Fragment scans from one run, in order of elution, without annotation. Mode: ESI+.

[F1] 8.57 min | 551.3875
| Product m/z | Abundance [%] |
| :-: | :-: |
| 551.3915 | 100 |
| 549.3767 | 59 |
| 549.3294 | 19 |
| 540.9977 | 26 |
| 540.8776 | 17 |
| 540.4985 | 18 |
| 539.4915 | 23 |
| 538.4945 | 16 |
| 537.0147 | 21 |
| 529.4450 | 10 |
| 527.9960 | 22 |
| 523.9656 | 12 |
| 509.7610 | 10 |
| 506.2527 | 15 |
| 490.8815 | 14 |
| 477.3487 | 22 |
| 471.6845 | 8 |
| 457.3318 | 10 |
| 381.2059 | 12 |
| 360.8630 | 16 |
| 346.7775 | 19 |
| 341.3129 | 14 |
| 325.3158 | 13 |
| 314.8596 | 17 |
| 297.3184 | 13 |
| 296.3251 | 20 |
| 293.1341 | 17 |
| 285.0794 | 8 |
| 211.1025 | 14 |
| 190.8981 | 14 |
| 184.9573 | 17 |
| 123.0434 | 16 |
| 120.9902 | 28 |
| 117.0561 | 10 |
| 109.1066 | 10 |
| 99.0443 | 14 |

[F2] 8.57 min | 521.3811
| Product m/z | Abundance [%] |
| :-: | :-: |
| 521.3806 | 100 |
| 519.3638 | 11 |
| 519.2936 | 11 |
| 511.3826 | 23 |
| 503.3763 | 17 |
| 498.1048 | 11 |
| 497.4041 | 17 |
| 497.1558 | 8 |
| 493.1480 | 18 |
| 461.4776 | 10 |
| 455.1901 | 11 |
| 432.7915 | 12 |
| 382.0952 | 14 |
| 381.3329 | 15 |
| 379.2754 | 10 |
| 353.2227 | 15 |
| 349.7826 | 12 |
| 338.2751 | 15 |
| 334.7305 | 17 |
| 313.2628 | 14 |
| 284.8143 | 20 |
| 275.0625 | 9 |
| 265.1471 | 20 |
| 265.0467 | 13 |
| 250.9095 | 12 |
| 241.1038 | 13 |
| 231.1942 | 15 |
| 223.1317 | 17 |
| 221.7560 | 19 |
| 209.1171 | 34 |
| 207.1354 | 16 |
| 184.8897 | 9 |
| 163.1066 | 21 |
| 153.9861 | 16 |
| 119.0085 | 22 |
| 95.0145 | 17 |

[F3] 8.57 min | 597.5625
| Product m/z | Abundance [%] |
| :-: | :-: |
| 597.5692 | 100 |
| 595.9153 | 48 |
| 594.4216 | 42 |
| 583.3935 | 34 |
| 580.4395 | 40 |
| 579.3431 | 38 |
| 578.3818 | 35 |
| 565.4318 | 34 |
| 536.9687 | 41 |
| 495.3445 | 37 |
| 491.3705 | 63 |
| 457.2892 | 36 |
| 420.2737 | 32 |
| 411.2105 | 41 |
| 405.3539 | 36 |
| 397.3767 | 33 |
| 369.8074 | 35 |
| 331.3746 | 37 |
| 331.2950 | 39 |
| 331.2263 | 38 |
| 323.1394 | 35 |
| 320.8670 | 45 |
| 313.2895 | 48 |
| 307.0773 | 58 |
| 283.1494 | 45 |
| 239.2215 | 55 |
| 236.9944 | 35 |
| 210.0813 | 34 |
| 201.1593 | 35 |
| 175.1076 | 39 |
| 165.0879 | 35 |
| 163.9048 | 45 |
| 150.1180 | 54 |
| 135.0867 | 54 |
| 99.0443 | 61 |
| 90.9736 | 49 |

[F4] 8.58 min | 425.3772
| Product m/z | Abundance [%] |
| :-: | :-: |
| 425.3719 | 100 |
| 423.2541 | 29 |
| 407.3634 | 28 |
| 399.2296 | 29 |
| 397.2294 | 45 |
| 396.2268 | 32 |
| 395.2330 | 34 |
| 359.2161 | 30 |
| 312.2743 | 32 |
| 245.2223 | 31 |
| 243.2167 | 28 |
| 223.1014 | 32 |
| 222.1973 | 37 |
| 220.0334 | 28 |
| 217.1993 | 44 |
| 213.1611 | 30 |
| 206.1976 | 35 |
| 205.1988 | 53 |
| 201.1607 | 27 |
| 199.0250 | 30 |
| 191.1454 | 35 |
| 190.1682 | 37 |
| 183.9880 | 30 |
| 181.0980 | 37 |
| 173.1376 | 32 |
| 165.1619 | 28 |
| 162.1332 | 27 |
| 161.1314 | 76 |
| 149.1306 | 32 |
| 136.9275 | 35 |
| 135.1190 | 27 |
| 127.0783 | 44 |
| 109.1052 | 38 |
| 107.0832 | 30 |
| 105.0706 | 29 |
| 95.0824 | 29 |

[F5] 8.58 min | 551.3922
| Product m/z | Abundance [%] |
| :-: | :-: |
| 551.3948 | 100 |
| 549.4368 | 31 |
| 549.3911 | 25 |
| 542.9971 | 32 |
| 540.2952 | 27 |
| 534.3967 | 24 |
| 528.5717 | 26 |
| 528.4940 | 31 |
| 526.7314 | 9 |
| 518.3518 | 19 |
| 476.9448 | 18 |
| 476.6801 | 37 |
| 447.4042 | 22 |
| 431.3494 | 24 |
| 408.9199 | 32 |
| 407.2654 | 31 |
| 406.2630 | 21 |
| 394.3470 | 23 |
| 392.3599 | 35 |
| 379.3490 | 28 |
| 360.7271 | 26 |
| 356.8599 | 7 |
| 303.8357 | 28 |
| 292.1785 | 22 |
| 275.1615 | 19 |
| 217.9888 | 29 |
| 210.1130 | 34 |
| 186.8845 | 22 |
| 181.0498 | 21 |
| 177.1153 | 35 |
| 124.1152 | 23 |
| 119.0866 | 32 |
| 115.9682 | 25 |
| 89.0581 | 36 |

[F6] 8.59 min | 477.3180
| Product m/z | Abundance [%] |
| :-: | :-: |
| 477.3115 | 100 |
| 475.4308 | 34 |
| 475.3463 | 68 |
| 475.2938 | 43 |
| 470.7006 | 18 |
| 454.2251 | 27 |
| 453.7719 | 38 |
| 452.7265 | 40 |
| 441.3320 | 30 |
| 439.3505 | 41 |
| 438.4426 | 5 |
| 422.0117 | 11 |
| 420.2371 | 34 |
| 416.2974 | 42 |
| 416.2366 | 12 |
| 410.9122 | 31 |
| 401.3495 | 33 |
| 386.3622 | 36 |
| 365.1924 | 22 |
| 340.7806 | 33 |
| 337.0988 | 36 |
| 252.1107 | 51 |
| 233.1541 | 46 |
| 223.9431 | 26 |
| 212.9406 | 35 |
| 207.1325 | 31 |
| 201.1622 | 34 |
| 189.1251 | 31 |
| 167.1145 | 48 |
| 153.0526 | 48 |
| 113.1416 | 27 |
| 90.9736 | 51 |

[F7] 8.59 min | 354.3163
| Product m/z | Abundance [%] |
| :-: | :-: |
| 354.3114 | 78 |
| 338.3446 | 88 |
| 333.8727 | 62 |
| 333.3136 | 52 |
| 331.3023 | 100 |
| 307.1923 | 51 |
| 281.2925 | 88 |
| 151.0694 | 70 |
| 113.0813 | 75 |
| 103.0589 | 74 |
| 99.0641 | 77 |

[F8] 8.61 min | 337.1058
| Product m/z | Abundance [%] |
| :-: | :-: |
| 337.1085 | 100 |
| 335.3199 | 30 |
| 335.2252 | 10 |
| 332.2328 | 23 |
| 297.8807 | 14 |
| 278.9003 | 34 |
| 263.9507 | 29 |
| 223.1316 | 22 |
| 215.1247 | 27 |
| 210.0005 | 34 |
| 125.0360 | 41 |
| 111.0777 | 40 |

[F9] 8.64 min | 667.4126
| Product m/z | Abundance [%] |
| :-: | :-: |
| 665.4764 | 38 |
| 664.4526 | 29 |
| 653.4816 | 11 |
| 622.4033 | 17 |
| 621.3979 | 14 |
| 607.4080 | 15 |
| 601.2552 | 13 |
| 600.4193 | 26 |
| 599.4256 | 100 |
| 596.4391 | 13 |
| 544.4198 | 11 |
| 532.8533 | 15 |
| 520.3221 | 15 |
| 438.2966 | 11 |
| 425.3585 | 13 |
| 397.4042 | 12 |
| 397.3764 | 24 |
| 377.2530 | 13 |
| 375.2209 | 13 |
| 353.2320 | 11 |
| 351.2599 | 15 |
| 349.1729 | 22 |
| 345.1983 | 12 |
| 333.2008 | 13 |
| 314.2843 | 16 |
| 301.1731 | 13 |
| 272.9563 | 12 |
| 267.1674 | 12 |
| 230.1464 | 15 |
| 227.1254 | 13 |
| 189.1742 | 12 |
| 189.1250 | 15 |
| 175.0838 | 12 |
| 127.1118 | 16 |
| 99.1174 | 19 |
| 90.9754 | 20 |

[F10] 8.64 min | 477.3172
| Product m/z | Abundance [%] |
| :-: | :-: |
| 477.3214 | 100 |
| 475.2788 | 20 |
| 474.3518 | 12 |
| 454.8563 | 14 |
| 454.7799 | 13 |
| 453.8224 | 7 |
| 452.3371 | 20 |
| 451.4919 | 9 |
| 416.3782 | 15 |
| 365.1959 | 19 |
| 347.2068 | 13 |
| 306.1754 | 16 |
| 223.1672 | 18 |
| 209.1170 | 9 |
| 189.0730 | 15 |
| 184.0687 | 23 |
| 171.0632 | 11 |
| 168.0356 | 19 |
| 161.0969 | 18 |
| 153.0522 | 18 |
| 125.0626 | 16 |

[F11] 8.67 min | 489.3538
| Product m/z | Abundance [%] |
| :-: | :-: |
| 489.3546 | 100 |
| 487.3703 | 21 |
| 486.3549 | 12 |
| 478.1650 | 7 |
| 473.3390 | 18 |
| 452.7767 | 13 |
| 445.7359 | 14 |
| 443.2505 | 11 |
| 417.2385 | 7 |
| 411.3654 | 18 |
| 392.7139 | 7 |
| 362.3066 | 8 |
| 355.8575 | 15 |
| 352.8077 | 7 |
| 339.9294 | 21 |
| 336.8101 | 12 |
| 318.8011 | 13 |
| 314.8698 | 18 |
| 282.8347 | 14 |
| 276.0225 | 15 |
| 251.8138 | 7 |
| 251.1329 | 11 |
| 235.1249 | 17 |
| 234.1154 | 14 |
| 233.1492 | 13 |
| 233.1135 | 73 |
| 221.0517 | 9 |
| 219.0023 | 12 |
| 213.1348 | 15 |
| 181.1405 | 13 |
| 174.1328 | 15 |
| 153.1287 | 16 |
| 148.0208 | 11 |
| 141.1607 | 13 |
| 135.1143 | 14 |
| 82.9449 | 16 |

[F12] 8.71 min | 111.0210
| Product m/z | Abundance [%] |
| :-: | :-: |
| 111.0170 | 63 |
| 108.8680 | 55 |
| 106.0121 | 67 |
| 103.0185 | 21 |
| 100.8569 | 33 |
| 99.9495 | 66 |
| 99.8750 | 16 |
| 98.0025 | 26 |
| 97.0097 | 100 |
| 88.0043 | 73 |

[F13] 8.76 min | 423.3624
| Product m/z | Abundance [%] |
| :-: | :-: |
| 421.3788 | 39 |
| 421.3224 | 60 |
| 414.3001 | 39 |
| 396.2362 | 47 |
| 395.7892 | 51 |
| 395.2317 | 44 |
| 387.1792 | 30 |
| 385.1400 | 32 |
| 378.8186 | 38 |
| 377.3189 | 45 |
| 361.8304 | 60 |
| 361.1878 | 35 |
| 351.7969 | 69 |
| 329.2862 | 26 |
| 327.2656 | 100 |
| 292.8482 | 55 |
| 285.8250 | 49 |
| 233.9044 | 43 |
| 218.9113 | 32 |
| 217.1976 | 79 |
| 193.1652 | 40 |
| 190.0092 | 49 |
| 188.9884 | 45 |
| 184.8924 | 34 |
| 182.8733 | 35 |
| 177.1576 | 31 |
| 158.9669 | 52 |
| 147.1153 | 49 |
| 137.1369 | 49 |
| 124.1174 | 43 |
| 121.0974 | 40 |
| 101.0586 | 48 |
| 91.9317 | 6 |

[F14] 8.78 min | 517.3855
| Product m/z | Abundance [%] |
| :-: | :-: |
| 517.3830 | 100 |
| 515.4233 | 8 |
| 515.3655 | 17 |
| 514.4113 | 5 |
| 456.2868 | 8 |
| 452.7310 | 8 |
| 432.7421 | 8 |
| 428.7935 | 7 |
| 395.7934 | 6 |
| 385.7413 | 7 |
| 366.7175 | 6 |
| 351.0890 | 8 |
| 332.7659 | 6 |
| 318.2765 | 8 |
| 284.9554 | 10 |
| 281.8364 | 4 |
| 277.1768 | 7 |
| 276.8062 | 9 |
| 270.7115 | 13 |
| 262.1499 | 20 |
| 261.2706 | 2 |
| 261.1452 | 43 |
| 242.8418 | 7 |
| 236.1262 | 8 |
| 233.1117 | 12 |
| 229.1405 | 7 |
| 218.9997 | 8 |
| 208.9160 | 9 |
| 207.9259 | 10 |
| 186.9281 | 7 |
| 184.8898 | 7 |
| 180.1469 | 10 |
| 168.9131 | 8 |
| 167.1043 | 9 |
| 162.9341 | 6 |

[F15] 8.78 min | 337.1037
| Product m/z | Abundance [%] |
| :-: | :-: |
| 321.3232 | 34 |
| 297.0717 | 74 |
| 268.2704 | 26 |
| 251.9088 | 73 |
| 250.1450 | 75 |
| 190.9009 | 43 |
| 169.8342 | 14 |
| 163.1448 | 64 |
| 128.1068 | 100 |

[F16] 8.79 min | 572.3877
| Product m/z | Abundance [%] |
| :-: | :-: |
| 572.3837 | 100 |
| 570.8671 | 32 |
| 569.2106 | 26 |
| 555.4269 | 30 |
| 537.4067 | 57 |
| 537.0104 | 43 |
| 535.4637 | 26 |
| 527.9839 | 42 |
| 527.3250 | 38 |
| 512.3654 | 26 |
| 507.4077 | 41 |
| 488.7391 | 30 |
| 468.3747 | 30 |
| 461.2643 | 40 |
| 460.2616 | 32 |
| 444.3568 | 34 |
| 348.1414 | 46 |
| 346.7888 | 34 |
| 317.1816 | 29 |
| 281.2227 | 35 |
| 273.9527 | 53 |
| 248.1306 | 34 |
| 242.9038 | 32 |
| 242.1268 | 48 |
| 221.1348 | 34 |
| 215.9830 | 42 |
| 201.1087 | 48 |
| 190.9064 | 37 |
| 184.8925 | 29 |
| 183.2096 | 37 |
| 179.1131 | 42 |
| 156.1051 | 45 |
| 135.9731 | 42 |
| 133.1001 | 51 |
| 113.1300 | 46 |
| 111.0485 | 42 |

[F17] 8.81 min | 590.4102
| Product m/z | Abundance [%] |
| :-: | :-: |
| 590.4102 | 53 |
| 588.4174 | 23 |
| 587.4178 | 48 |
| 571.4182 | 21 |
| 553.4047 | 15 |
| 553.3720 | 29 |
| 546.6584 | 38 |
| 545.4553 | 42 |
| 522.0972 | 35 |
| 487.3688 | 27 |
| 476.8061 | 28 |
| 447.3539 | 17 |
| 420.7957 | 56 |
| 416.7925 | 25 |
| 380.3914 | 37 |
| 377.3036 | 58 |
| 375.2059 | 38 |
| 352.7970 | 13 |
| 347.2517 | 60 |
| 335.2145 | 35 |
| 333.1628 | 100 |
| 331.1541 | 35 |
| 329.2395 | 45 |
| 316.8948 | 41 |
| 300.8010 | 25 |
| 264.1576 | 43 |
| 263.1666 | 56 |
| 258.8853 | 36 |
| 217.0741 | 16 |
| 208.9218 | 28 |
| 190.9064 | 52 |
| 168.0384 | 54 |

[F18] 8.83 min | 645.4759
| Product m/z | Abundance [%] |
| :-: | :-: |
| 643.5250 | 60 |
| 643.4710 | 74 |
| 643.4144 | 49 |
| 636.4733 | 41 |
| 611.4619 | 100 |
| 592.4601 | 49 |
| 581.3017 | 48 |
| 552.8059 | 43 |
| 533.3951 | 47 |
| 503.4207 | 82 |
| 464.3954 | 48 |
| 454.3267 | 44 |
| 443.2425 | 68 |
| 434.1448 | 52 |
| 429.3038 | 67 |
| 419.2024 | 54 |
| 412.8648 | 48 |
| 409.3098 | 47 |
| 408.7389 | 66 |
| 402.2419 | 52 |
| 401.2020 | 47 |
| 395.3621 | 57 |
| 374.2321 | 39 |
| 373.2213 | 39 |
| 347.2213 | 48 |
| 340.8356 | 55 |
| 326.0870 | 80 |
| 311.3244 | 43 |
| 263.1245 | 57 |
| 235.0733 | 75 |
| 213.1088 | 47 |
| 184.8815 | 44 |
| 123.0456 | 42 |
| 115.0708 | 45 |
| 109.1004 | 80 |
| 107.0852 | 72 |

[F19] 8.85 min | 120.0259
| Product m/z | Abundance [%] |
| :-: | :-: |
| 117.5212 | 39 |
| 117.0132 | 35 |
| 109.5162 | 60 |
| 108.5184 | 100 |
| 106.0121 | 44 |
| 101.5128 | 40 |
| 100.7052 | 21 |
| 99.7857 | 39 |

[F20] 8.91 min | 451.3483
| Product m/z | Abundance [%] |
| :-: | :-: |
| 449.3527 | 33 |
| 449.2643 | 29 |
| 437.3855 | 29 |
| 436.3750 | 100 |
| 435.3797 | 41 |
| 407.3572 | 23 |
| 406.7556 | 32 |
| 406.3723 | 55 |
| 405.3776 | 34 |
| 383.7754 | 31 |
| 362.7647 | 45 |
| 305.1432 | 64 |
| 282.9785 | 42 |
| 252.2746 | 42 |
| 226.9966 | 33 |
| 179.1129 | 44 |
| 82.9467 | 37 |

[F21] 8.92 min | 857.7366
| Product m/z | Abundance [%] |
| :-: | :-: |
| 855.5718 | 5 |
| 723.3526 | 5 |
| 701.4448 | 5 |
| 683.9281 | 5 |
| 585.3585 | 5 |
| 559.8578 | 5 |
| 499.2675 | 6 |
| 476.3802 | 6 |
| 431.3766 | 13 |
| 431.1706 | 4 |
| 430.3752 | 21 |
| 429.3727 | 100 |
| 429.2789 | 5 |
| 428.8589 | 5 |
| 427.3493 | 5 |
| 427.2301 | 5 |
| 426.2240 | 5 |
| 419.2470 | 6 |
| 396.0341 | 4 |
| 393.3467 | 5 |
| 357.0925 | 4 |
| 355.2129 | 6 |
| 331.2984 | 5 |
| 326.2556 | 5 |
| 309.1952 | 5 |
| 257.2244 | 4 |
| 257.1957 | 6 |
| 256.2115 | 5 |
| 229.1973 | 7 |
| 215.1421 | 4 |
| 195.1040 | 4 |
| 183.0990 | 4 |
| 168.0382 | 5 |
| 159.1423 | 5 |
| 97.1031 | 5 |
| 74.9529 | 6 |

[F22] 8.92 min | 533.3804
| Product m/z | Abundance [%] |
| :-: | :-: |
| 533.3828 | 100 |
| 531.3927 | 21 |
| 531.3755 | 11 |
| 531.3666 | 13 |
| 530.4102 | 9 |
| 530.2728 | 7 |
| 519.4065 | 13 |
| 485.3604 | 12 |
| 484.6949 | 11 |
| 475.2571 | 13 |
| 472.3838 | 6 |
| 465.7834 | 11 |
| 465.7105 | 13 |
| 443.8368 | 8 |
| 427.0411 | 10 |
| 420.7870 | 14 |
| 408.8271 | 8 |
| 363.8447 | 7 |
| 342.7784 | 20 |
| 300.2975 | 2 |
| 298.3096 | 9 |
| 297.0679 | 11 |
| 293.8559 | 4 |
| 279.1625 | 12 |
| 256.2020 | 13 |
| 249.1082 | 10 |
| 236.0618 | 12 |
| 184.8852 | 13 |
| 183.0964 | 13 |
| 158.9593 | 12 |
| 108.1348 | 9 |
| 90.9754 | 14 |
| 82.9431 | 15 |

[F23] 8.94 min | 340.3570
| Product m/z | Abundance [%] |
| :-: | :-: |
| 340.3573 | 100 |
| 338.1102 | 11 |
| 333.0555 | 13 |
| 290.8815 | 21 |
| 287.6863 | 12 |
| 274.0213 | 17 |
| 273.0087 | 12 |
| 267.2615 | 14 |
| 207.2009 | 11 |
| 189.9514 | 12 |
| 163.0734 | 7 |
| 88.0757 | 22 |

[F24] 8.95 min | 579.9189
| Product m/z | Abundance [%] |
| :-: | :-: |
| 571.4030 | 51 |
| 559.3026 | 55 |
| 537.4242 | 40 |
| 531.9127 | 48 |
| 517.2836 | 62 |
| 515.7249 | 50 |
| 510.7574 | 45 |
| 475.7077 | 40 |
| 447.3111 | 40 |
| 404.7333 | 46 |
| 398.3894 | 65 |
| 344.8658 | 42 |
| 337.8836 | 47 |
| 312.2367 | 45 |
| 309.2300 | 42 |
| 306.8923 | 59 |
| 304.1507 | 56 |
| 292.2121 | 49 |
| 272.1980 | 72 |
| 269.7078 | 42 |
| 250.1981 | 50 |
| 243.1823 | 60 |
| 233.1811 | 50 |
| 231.1985 | 66 |
| 215.1682 | 70 |
| 214.1488 | 67 |
| 202.9762 | 42 |
| 177.1151 | 62 |
| 173.1540 | 47 |
| 116.1161 | 53 |
| 115.1084 | 100 |
| 81.0279 | 46 |

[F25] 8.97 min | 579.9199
| Product m/z | Abundance [%] |
| :-: | :-: |
| 577.4375 | 54 |
| 565.4125 | 39 |
| 519.3975 | 36 |
| 513.6730 | 45 |
| 475.2354 | 29 |
| 464.3644 | 33 |
| 456.3202 | 38 |
| 433.2256 | 70 |
| 427.3041 | 43 |
| 421.7173 | 50 |
| 416.8286 | 29 |
| 413.4991 | 30 |
| 408.1120 | 31 |
| 384.3794 | 45 |
| 371.2383 | 37 |
| 348.2671 | 44 |
| 343.8810 | 37 |
| 342.8680 | 50 |
| 325.1219 | 47 |
| 303.8874 | 30 |
| 301.2194 | 51 |
| 301.1455 | 35 |
| 275.1646 | 43 |
| 252.8844 | 50 |
| 233.2055 | 39 |
| 233.1782 | 62 |
| 218.9171 | 28 |
| 214.1550 | 62 |
| 205.1031 | 43 |
| 195.1235 | 57 |
| 184.8841 | 39 |
| 173.1514 | 100 |
| 125.0959 | 36 |
| 115.1146 | 56 |

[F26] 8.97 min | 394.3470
| Product m/z | Abundance [%] |
| :-: | :-: |
| 394.3441 | 100 |
| 392.3635 | 6 |
| 377.3418 | 7 |
| 377.2298 | 10 |
| 351.8153 | 9 |
| 349.1840 | 8 |
| 346.8810 | 10 |
| 346.7958 | 7 |
| 341.1805 | 10 |
| 337.1788 | 14 |
| 323.2499 | 23 |
| 322.2481 | 26 |
| 321.0627 | 13 |
| 282.2166 | 7 |
| 262.8665 | 19 |
| 228.8845 | 7 |
| 226.9548 | 15 |
| 221.1227 | 12 |
| 201.1620 | 10 |
| 186.8871 | 13 |
| 168.0382 | 10 |
| 158.9625 | 11 |
| 157.0950 | 13 |
| 150.0241 | 12 |
| 111.1196 | 12 |
| 90.9792 | 21 |

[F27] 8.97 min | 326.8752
| Product m/z | Abundance [%] |
| :-: | :-: |
| 303.9152 | 27 |
| 293.2020 | 40 |
| 289.8180 | 28 |
| 286.2754 | 27 |
| 284.9150 | 34 |
| 282.8415 | 28 |
| 263.8956 | 26 |
| 261.8940 | 32 |
| 253.9167 | 32 |
| 250.8778 | 28 |
| 246.9730 | 36 |
| 245.8839 | 33 |
| 238.8709 | 37 |
| 229.8931 | 34 |
| 215.8951 | 30 |
| 210.8858 | 25 |
| 178.9985 | 37 |
| 158.9678 | 28 |
| 118.9716 | 25 |
| 113.0876 | 37 |
| 106.0406 | 30 |
| 90.9767 | 100 |

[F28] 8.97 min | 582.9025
| Product m/z | Abundance [%] |
| :-: | :-: |
| 582.8976 | 79 |
| 580.9133 | 71 |
| 580.4193 | 64 |
| 579.9227 | 77 |
| 575.3351 | 100 |
| 565.4740 | 73 |
| 554.7424 | 70 |
| 548.4581 | 73 |
| 543.4832 | 58 |
| 541.6033 | 69 |
| 537.8301 | 93 |
| 491.8330 | 55 |
| 455.1870 | 75 |
| 448.8178 | 71 |
| 414.3727 | 88 |
| 411.3513 | 60 |
| 369.2568 | 74 |
| 359.1202 | 56 |
| 301.2111 | 66 |
| 286.8307 | 70 |
| 284.8108 | 64 |
| 282.2901 | 67 |
| 263.1985 | 71 |
| 249.0235 | 66 |
| 233.0810 | 60 |
| 217.0797 | 60 |
| 208.1149 | 82 |
| 205.1914 | 64 |
| 201.9466 | 97 |
| 197.0582 | 67 |
| 190.9007 | 74 |
| 184.8923 | 71 |
| 125.0959 | 70 |
| 118.0950 | 60 |
| 107.9695 | 84 |
| 99.0838 | 74 |

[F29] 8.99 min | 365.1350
| Product m/z | Abundance [%] |
| :-: | :-: |
| 365.1334 | 100 |
| 358.8189 | 40 |
| 347.3513 | 33 |
| 345.1467 | 50 |
| 321.8575 | 34 |
| 319.0711 | 53 |
| 298.8592 | 56 |
| 297.8669 | 29 |
| 252.8844 | 48 |
| 250.8527 | 33 |
| 226.9517 | 43 |
| 206.9178 | 52 |
| 184.8896 | 34 |
| 168.0356 | 43 |
| 158.9657 | 40 |
| 126.1409 | 36 |
| 90.9792 | 57 |

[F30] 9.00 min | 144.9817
| Product m/z | Abundance [%] |
| :-: | :-: |
| 135.0566 | 4 |
| 131.9648 | 39 |
| 123.9623 | 44 |
| 121.9671 | 100 |
| 104.0465 | 53 |
| 83.0210 | 32 |

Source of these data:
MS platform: maXis
Sample: method: C18 positive ESI, maXis Q-TOF; run type: blank
Dataset: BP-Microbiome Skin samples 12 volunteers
